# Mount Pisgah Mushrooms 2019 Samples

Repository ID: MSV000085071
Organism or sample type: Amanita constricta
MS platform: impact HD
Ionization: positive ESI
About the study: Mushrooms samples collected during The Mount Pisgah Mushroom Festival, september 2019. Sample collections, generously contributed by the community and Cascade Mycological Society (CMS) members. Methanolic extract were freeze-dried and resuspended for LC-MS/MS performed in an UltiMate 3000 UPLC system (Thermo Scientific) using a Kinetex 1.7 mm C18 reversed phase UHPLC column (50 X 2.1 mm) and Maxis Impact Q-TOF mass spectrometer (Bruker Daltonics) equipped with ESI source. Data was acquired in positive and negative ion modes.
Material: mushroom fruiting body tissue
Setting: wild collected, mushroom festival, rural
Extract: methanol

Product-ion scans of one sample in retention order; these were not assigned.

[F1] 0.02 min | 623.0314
Strong, above 20% of base peak: 477.9854,540.0040,558.0161,623.0314. Weak, below 20%: 289.9289,331.9453,333.9406,351.9499,393.9612,413.9718,415.9658,455.9825,475.9890,541.0059.

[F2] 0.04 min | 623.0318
Strong, above 20% of base peak: 477.9856,540.0039,558.0148,623.0319. Weak, below 20%: 287.9335,289.9313,331.9429,351.9516,393.9629,413.9697,415.9664,455.9816,457.9777,475.9886,541.0056.

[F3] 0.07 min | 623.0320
Strong, above 20% of base peak: 477.9850,540.0038,558.0168,623.0322. Weak, below 20%: 289.9294,331.9431,351.9523,353.9495,393.9610,395.9592,413.9707,415.9660,455.9836,457.9766,475.9915,478.9835,541.0073,559.0163.

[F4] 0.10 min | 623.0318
Strong, above 20% of base peak: 477.9867,540.0038,558.0151,623.0315. Weak, below 20%: 331.9426,351.9499,353.9452,393.9639,413.9709,415.9660,455.9831,457.9777,475.9899,541.0081.

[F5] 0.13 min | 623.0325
Strong, above 20% of base peak: 477.9837,540.0042,558.0151,623.0314. Weak, below 20%: 289.9321,331.9441,351.9534,393.9630,413.9713,415.9663,455.9821,457.9767,475.9905,478.9865,541.0062.

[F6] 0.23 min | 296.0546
Strong, above 20% of base peak: 86.0658,104.0787,112.8685,114.8658. Weak, below 20%: 105.0839,222.9712,236.9775,261.9152,296.0553.

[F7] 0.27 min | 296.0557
Strong, above 20% of base peak: 104.0797,112.8695,114.8669. Weak, below 20%: 71.0396,86.0667,104.0445,105.0821,116.8639,117.9801,161.9744,163.9729,222.9737,223.9602,230.1217,236.9788,261.9161,296.0538.

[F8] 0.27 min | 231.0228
Strong, above 20% of base peak: 142.0633,169.0773,229.1398. Weak, below 20%: 70.0313,84.9981,85.0452,114.0290,114.0658,116.0346,116.0804,143.0659,154.0649,170.0780,229.1055.

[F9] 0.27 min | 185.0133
Strong, above 20% of base peak: 127.0617. Weak, below 20%: 70.0319,84.0464,84.9981,96.0162,98.0554,112.8694,116.0456,169.0762.

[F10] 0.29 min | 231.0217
Strong, above 20% of base peak: 70.0318,84.9983,142.0619,169.0764,229.1384. Weak, below 20%: 65.8927,86.0658,96.0531,98.0305,104.0782,114.0273,114.0625,116.0427,116.0803,138.0691,143.0678,170.0751,229.1034.

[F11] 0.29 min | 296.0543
Strong, above 20% of base peak: 86.0655,104.0786,112.8686,114.8657,161.9729. Weak, below 20%: 71.0396,87.0700,116.8643,117.9777,222.9669,230.1215,236.9770,239.1008,261.9147,296.0531.

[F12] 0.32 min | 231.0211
Strong, above 20% of base peak: 84.9970,142.0618,169.0756,229.1378. Weak, below 20%: 70.0315,72.0474,84.0487,85.0449,86.0652,96.0504,114.0275,114.0651,116.0435,118.0587,124.0506,143.0655,170.0816,229.1031.

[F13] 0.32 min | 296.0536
Strong, above 20% of base peak: 104.0412,104.0783,112.8680,120.0540,230.1224. Weak, below 20%: 86.0650,87.0126,114.8647,116.0434,127.0124,130.0240,161.0453,161.9733,212.1091,236.9765,258.1187,276.1306,296.0512.

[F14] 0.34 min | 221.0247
Strong, above 20% of base peak: 104.0788. Weak, below 20%: 84.0135,84.0496,86.0657,87.9903,90.0264,96.0135,105.0807,116.0447,124.0499,130.0391,132.0200,132.0768,138.0287,140.0471,144.0414,157.0528,158.0368.

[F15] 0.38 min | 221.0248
Strong, above 20% of base peak: 86.0654,130.0391,132.0189,157.0536,158.0377. Weak, below 20%: 72.0478,87.9901,90.0255,104.0801,114.0281,120.0523,124.0493,132.0767,133.0246,138.0302,175.0638,176.0521,184.0775.

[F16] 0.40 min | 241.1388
Strong, above 20% of base peak: 241.1390. Weak, below 20%: 70.0313,84.0492,95.0308,98.0669,100.0827,114.0273,116.0424,120.0537,126.0287,128.0814,144.0775,168.0802,169.0768,196.0776,197.0795,198.0931,213.1411.

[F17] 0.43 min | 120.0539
Strong, above 20% of base peak: 77.0063,91.0241,103.0253,105.0169. Weak, below 20%: 65.0028,78.0102,92.0269,93.0386,94.0337,95.0184,96.0217,102.0158,104.0287,106.0202,118.0388,120.0528.

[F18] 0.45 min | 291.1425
Strong, above 20% of base peak: 84.0130,86.0653,98.0669,116.0797,130.0242,144.0778,162.0901,230.1223. Weak, below 20%: 81.0381,109.0368,127.0487,132.0764,152.0833,182.0971,198.0935,210.0936,212.1098,258.1190.

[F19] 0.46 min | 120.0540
Strong, above 20% of base peak: 77.0065,91.0235,95.0190,103.0256,105.0163. Weak, below 20%: 65.0062,78.0097,92.0268,96.0217,102.0157,104.0289,106.0171,117.0297,118.0377,120.0535.

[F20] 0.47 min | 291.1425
Strong, above 20% of base peak: 84.0131,86.0652,98.0670,116.0799,130.0242,144.0777,162.0901. Weak, below 20%: 109.0368,117.0833,127.0497,152.0835,154.1003,182.0974,198.0935,210.0942,212.1107,230.1220,274.1142.

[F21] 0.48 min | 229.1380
Strong, above 20% of base peak: 70.0316,142.0618,229.1378. Weak, below 20%: 84.0500,84.9970,86.0654,96.0518,97.0497,98.0314,114.0280,114.0645,116.0426,120.0542,121.0582,124.0491,135.0287,143.0645,169.0760.

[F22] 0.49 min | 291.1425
Strong, above 20% of base peak: 84.0130,86.0656,98.0670,116.0797,130.0241,162.0902. Weak, below 20%: 81.0384,109.0371,117.0829,127.0492,144.0776,152.0838,154.1000,182.0967,198.0936,210.0942,228.1058,274.1154.

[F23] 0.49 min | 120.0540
Strong, above 20% of base peak: 77.0060,91.0233,95.0196,103.0251,105.0162. Weak, below 20%: 65.0039,78.0093,80.0169,92.0285,93.0358,96.0221,102.0187,104.0286,106.0196,118.0377,120.0535.

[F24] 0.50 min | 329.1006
Strong, above 20% of base peak: 120.0541,166.0642. Weak, below 20%: 103.0257,121.0576,131.0235,132.0551,143.0334,144.0563,149.0360,161.0458,162.0688,178.0654,246.0960,264.1091,265.1115,292.1056,293.1083,310.1180.

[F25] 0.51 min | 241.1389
Strong, above 20% of base peak: 241.1389. Weak, below 20%: 70.0318,84.0495,84.9974,98.0669,112.0125,114.0269,120.0536,128.0814,144.0782,168.0814,169.0762,181.0754,182.1086,196.0775,197.0797,197.1074,223.0890.

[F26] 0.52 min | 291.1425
Strong, above 20% of base peak: 84.0131,86.0652,98.0670,116.0798,130.0242,162.0902. Weak, below 20%: 102.0262,109.0366,117.0829,127.0494,144.0777,152.0840,154.0993,182.0966,198.0937,210.0936,228.1060,274.1161.

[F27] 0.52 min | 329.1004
Strong, above 20% of base peak: 120.0538,166.0641. Weak, below 20%: 103.0255,121.0568,130.0391,131.0232,132.0553,143.0326,144.0562,149.0362,161.0457,162.0694,178.0656,246.0977,264.1082,265.1133,292.1067,310.1167.

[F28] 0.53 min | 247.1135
Strong, above 20% of base peak: 84.0129,136.0369,141.0789,184.0768. Weak, below 20%: 72.0471,86.0653,88.0077,97.9945,109.9953,113.0808,118.0598,120.0548,130.0247,132.0768,156.0790,166.0641,230.0843,232.1375.

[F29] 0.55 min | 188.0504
Strong, above 20% of base peak: 115.0270,118.0380,142.0405,143.0485,144.0556,146.0364. Weak, below 20%: 86.0661,91.0238,114.0270,116.0309,117.0311,119.0413,127.0287,127.0609,147.0394,155.0376,156.0419,170.0378.

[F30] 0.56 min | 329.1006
Strong, above 20% of base peak: 120.0539,132.0553,166.0643,264.1087. Weak, below 20%: 103.0255,112.0114,121.0575,130.0409,131.0232,143.0333,144.0569,161.0458,162.0684,198.0727,246.0965,292.1050,293.1097,310.1156.

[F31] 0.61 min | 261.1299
Strong, above 20% of base peak: 84.0130,86.0652,130.0244,132.0766,170.0954,198.0930. Weak, below 20%: 69.0362,83.0289,85.0161,87.0687,102.0256,114.0287,142.0259,152.0832,156.0432,197.1088,199.0973,244.1027.

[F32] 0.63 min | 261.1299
Strong, above 20% of base peak: 84.0130,86.0652,130.0238,170.0958,198.0932. Weak, below 20%: 69.0361,85.0163,87.0690,102.0259,114.0275,132.0765,142.0254,152.0843,156.0416,171.0986,197.1088,199.0964,244.1012.

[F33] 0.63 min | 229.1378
Strong, above 20% of base peak: 70.0313,84.9974,86.0652,116.0432. Weak, below 20%: 69.0359,72.0472,84.0124,84.0492,87.0686,95.0557,109.9950,142.0604,144.0782,152.0836,169.0746,173.0608,182.0976,229.1393.

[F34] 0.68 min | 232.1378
Strong, above 20% of base peak: 84.9971. Weak, below 20%: 72.0471,74.0271,84.0481,86.0004,86.0657,116.0424,132.0737,144.0771,173.0589,232.1380.

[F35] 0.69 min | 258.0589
Strong, above 20% of base peak: 84.0130,86.0652,130.0240,198.0932. Weak, below 20%: 69.0355,102.0263,104.0783,114.0269,124.0133,124.9736,132.0764,142.0250,152.0826,169.0741,170.0959,184.0540,197.1081,244.1023.

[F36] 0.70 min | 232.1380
Strong, above 20% of base peak: 84.9971. Weak, below 20%: 71.0348,72.0477,74.0276,84.0493,86.0007,86.0647,129.0518,144.0779,173.0588,232.1383.

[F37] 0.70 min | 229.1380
Strong, above 20% of base peak: 70.0313,84.9972,86.0653,116.0432. Weak, below 20%: 69.0350,71.0348,72.0481,84.0490,87.0676,98.0291,142.0632,144.0790,169.0760,173.0575,181.1130,212.1052,229.1376.

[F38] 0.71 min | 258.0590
Strong, above 20% of base peak: 84.0129,86.0652,130.0241,198.0934. Weak, below 20%: 84.9972,102.0262,104.0788,114.0262,124.0127,124.9732,132.0760,142.0260,152.0838,169.0696,170.0952,184.0522,197.1083,244.1026.

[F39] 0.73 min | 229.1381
Strong, above 20% of base peak: 70.0315,84.9969,86.0653,116.0433. Weak, below 20%: 69.0372,72.0470,84.0500,87.0700,117.0458,129.0499,142.0616,144.0752,156.0581,173.0588,229.1371.

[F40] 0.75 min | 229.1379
Strong, above 20% of base peak: 70.0319,84.9968,86.0650,116.0434. Weak, below 20%: 69.0356,72.0479,84.0490,87.0687,95.0557,117.0461,142.0609,144.0781,157.0543,173.0582,183.0731,229.1390.

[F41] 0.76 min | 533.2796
Strong, above 20% of base peak: 130.0242,132.0767,144.0778,210.0942,261.1298,273.1308. Weak, below 20%: 84.0128,86.0654,116.0796,145.0810,188.0502,198.0935,211.0962,243.1193,244.1019,256.1024,262.1332,274.1338.

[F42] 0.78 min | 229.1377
Strong, above 20% of base peak: 70.0317,84.9970,86.0651,116.0433. Weak, below 20%: 69.0361,71.0362,72.0473,87.0696,117.0471,130.0380,144.0757,157.0539,173.0578,183.0697,200.0650,229.1371.

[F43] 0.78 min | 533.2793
Strong, above 20% of base peak: 130.0241,132.0765,144.0777,210.0945,261.1302,273.1306. Weak, below 20%: 84.0127,86.0657,116.0800,131.0278,133.0792,145.0812,198.0936,211.0969,244.1019,256.1031,262.1335,274.1340.

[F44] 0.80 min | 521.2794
Strong, above 20% of base peak: 132.0766,244.1026,261.1300. Weak, below 20%: 84.0130,86.0653,130.0245,133.0793,198.0935,243.1183,245.1055,262.1335.

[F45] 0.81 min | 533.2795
Strong, above 20% of base peak: 130.0242,132.0765,144.0778,210.0943,261.1302,273.1308. Weak, below 20%: 84.0127,86.0650,116.0801,131.0273,133.0799,145.0813,198.0936,211.0973,244.1031,256.1033,262.1329,274.1342.

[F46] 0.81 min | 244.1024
Strong, above 20% of base peak: 84.9969,130.0248,142.0254,169.0641,198.0939. Weak, below 20%: 69.0373,83.0178,86.0660,101.0289,114.0279,143.0291,151.0987,156.0433,170.0684,185.0595,197.1093,199.0958,244.1012.

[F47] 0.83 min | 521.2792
Strong, above 20% of base peak: 132.0765,244.1024,261.1300. Weak, below 20%: 84.0128,86.0652,130.0243,133.0798,198.0935,243.1186,245.1064,262.1335.

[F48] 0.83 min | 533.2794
Strong, above 20% of base peak: 130.0244,132.0765,144.0779,210.0941,261.1299,273.1307. Weak, below 20%: 84.0130,86.0653,116.0799,133.0799,145.0816,188.0512,198.0929,211.0980,244.1025,256.1034,262.1334,274.1338.

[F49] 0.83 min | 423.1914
Strong, above 20% of base peak: 130.0233,142.0254,188.0507,194.0623,198.0933,200.1093,208.0423,238.0547,244.1021,256.0665,339.1432,387.1685. Weak, below 20%: 86.0655,132.0777,146.0370,154.1003,176.0501,192.0455.

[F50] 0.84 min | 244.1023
Strong, above 20% of base peak: 84.9973,130.0242,142.0259,169.0641,198.0936. Weak, below 20%: 83.0185,84.0135,86.0651,102.0273,109.0483,114.0266,151.1002,156.0425,170.0678,185.0614,197.1103,199.0964,244.1023.

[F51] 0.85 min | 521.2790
Strong, above 20% of base peak: 132.0764,244.1024,261.1299. Weak, below 20%: 84.0128,86.0655,130.0240,133.0802,198.0933,199.0964,243.1177,245.1056,262.1332,263.1346.

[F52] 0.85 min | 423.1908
Strong, above 20% of base peak: 96.9986,130.0240,132.0761,142.0259,146.0354,188.0499,194.0614,198.0930,200.1095,208.0422,238.0558,244.1015,256.0681,339.1441,387.1685. Weak, below 20%: 154.0998,176.0488,192.0465.

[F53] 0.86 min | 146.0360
Strong, above 20% of base peak: 91.0236,115.0268,117.0304,118.0377,143.0484,144.0550. Weak, below 20%: 77.0076,84.0135,89.0090,90.0160,92.0282,113.0020,116.0306,119.0415,127.0270,128.0252,129.0285,142.0403.

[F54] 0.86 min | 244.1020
Strong, above 20% of base peak: 84.9975,130.0239,142.0255,169.0641,198.0928. Weak, below 20%: 83.0174,84.0126,97.0342,102.0253,123.0534,143.0300,151.1002,156.0423,158.0352,170.0675,197.1081,199.0962,244.0997.

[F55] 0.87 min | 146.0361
Strong, above 20% of base peak: 91.0239,115.0266,117.0302,118.0377,143.0486,144.0565. Weak, below 20%: 65.0054,84.0134,89.0083,90.0166,92.0272,103.0250,113.0034,116.0321,127.0281,128.0234,142.0406,146.0388.

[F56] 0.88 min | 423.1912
Strong, above 20% of base peak: 130.0249,132.0760,142.0257,188.0503,198.0928,200.1084,208.0419,238.0543,244.1030,256.0676,339.1455,387.1674. Weak, below 20%: 86.0650,146.0365,154.1000,162.0332,176.0497,194.0616.

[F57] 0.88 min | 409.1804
Strong, above 20% of base peak: 146.0362,188.0507. Weak, below 20%: 118.0379,132.0558,144.0560,147.0391,159.0690,170.0383,189.0536,205.0785.

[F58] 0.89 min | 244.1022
Strong, above 20% of base peak: 84.9972,130.0250,142.0258,169.0641,198.0934. Weak, below 20%: 83.0169,84.0127,86.0646,102.0259,109.0470,143.0285,144.0764,151.1020,156.0431,182.0423,197.1097,199.0966,244.1031.

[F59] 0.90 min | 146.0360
Strong, above 20% of base peak: 91.0240,115.0270,117.0305,118.0378,143.0484,144.0557. Weak, below 20%: 65.0034,84.0134,89.0081,90.0157,92.0289,116.0324,119.0408,126.0162,127.0285,128.0238,142.0413,146.0368.

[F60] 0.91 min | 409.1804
Strong, above 20% of base peak: 146.0360,188.0508. Weak, below 20%: 132.0555,144.0565,147.0395,159.0688,170.0387,189.0542,205.0785.

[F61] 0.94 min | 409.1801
Strong, above 20% of base peak: 146.0361,188.0507. Weak, below 20%: 118.0381,132.0555,144.0566,147.0399,159.0689,189.0542,205.0788.

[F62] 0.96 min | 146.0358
Strong, above 20% of base peak: 91.0238,115.0270,117.0302,118.0375,143.0488,144.0566. Weak, below 20%: 84.0131,89.0079,90.0153,92.0277,113.0013,116.0297,119.0420,127.0271,128.0289,129.0313,142.0399,146.0361.

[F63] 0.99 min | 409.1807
Strong, above 20% of base peak: 146.0359,188.0506. Weak, below 20%: 118.0379,132.0552,144.0561,147.0400,159.0688,189.0538,205.0782,206.0822.

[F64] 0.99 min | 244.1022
Strong, above 20% of base peak: 84.9971,130.0241,142.0252,156.0423,169.0641,198.0923. Weak, below 20%: 83.0187,84.0121,86.0658,94.9842,101.0301,143.0312,151.0996,170.0642,185.0614,197.1095,199.0969,244.1001.

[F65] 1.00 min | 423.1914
Strong, above 20% of base peak: 130.0242,142.0253,176.0492,188.0507,198.0927,200.1089,208.0420,238.0549,244.1022,339.1445,387.1675. Weak, below 20%: 96.9987,132.0767,146.0359,154.0995,162.0316,192.0446,194.0615.

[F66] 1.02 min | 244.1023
Strong, above 20% of base peak: 84.9969,130.0246,142.0260,156.0430,169.0646,198.0937. Weak, below 20%: 83.0197,84.0131,86.0651,102.0270,141.0431,143.0291,151.1002,170.0693,182.0426,197.1089,199.0981,244.1039.

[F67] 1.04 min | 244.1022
Strong, above 20% of base peak: 84.9970,130.0243,142.0254,169.0653,198.0938. Weak, below 20%: 83.0171,84.0124,86.0649,95.0304,102.0260,141.0664,143.0292,151.0980,156.0417,182.0425,197.1078,199.0990,244.1020.

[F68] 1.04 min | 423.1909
Strong, above 20% of base peak: 130.0245,132.0758,176.0506,188.0505,198.0934,200.1105,208.0419,238.0556,244.1021,256.0664,339.1455,387.1692. Weak, below 20%: 86.0660,96.9994,142.0259,192.0468,194.0618,261.1313.

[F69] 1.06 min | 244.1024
Strong, above 20% of base peak: 84.9972,130.0246,142.0255,169.0642,198.0934. Weak, below 20%: 69.0364,83.0176,102.0268,131.0274,143.0299,151.0985,155.0588,156.0432,170.0687,182.0427,197.1092,199.0969,244.1016.

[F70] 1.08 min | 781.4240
Strong, above 20% of base peak: 261.1298. Weak, below 20%: 132.0767,244.1024,262.1330.

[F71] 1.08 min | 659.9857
Strong, above 20% of base peak: 132.0756,261.1299. Weak, below 20%: 86.0660,194.1024,244.1015,262.1325,283.1107,299.0816,305.0965,317.0930,321.0844,400.2106,481.1701,484.0963,486.1371,544.2516,559.2237,597.1808.

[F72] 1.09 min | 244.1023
Strong, above 20% of base peak: 84.9976,142.0254,169.0643,198.0934. Weak, below 20%: 83.0178,86.0654,101.0317,109.0483,130.0246,141.0420,141.0666,143.0285,151.0995,156.0433,182.0445,197.1090,199.0944,244.1013.

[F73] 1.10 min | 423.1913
Strong, above 20% of base peak: 96.9993,130.0245,132.0766,142.0252,194.0617,198.0938,200.1105,208.0421,238.0540,244.1022,339.1447,387.1667. Weak, below 20%: 162.0310,192.0462,226.0547,256.0662,261.1309,351.1440.

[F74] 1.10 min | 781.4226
Strong, above 20% of base peak: 261.1300. Weak, below 20%: 132.0766,244.1025,262.1336.
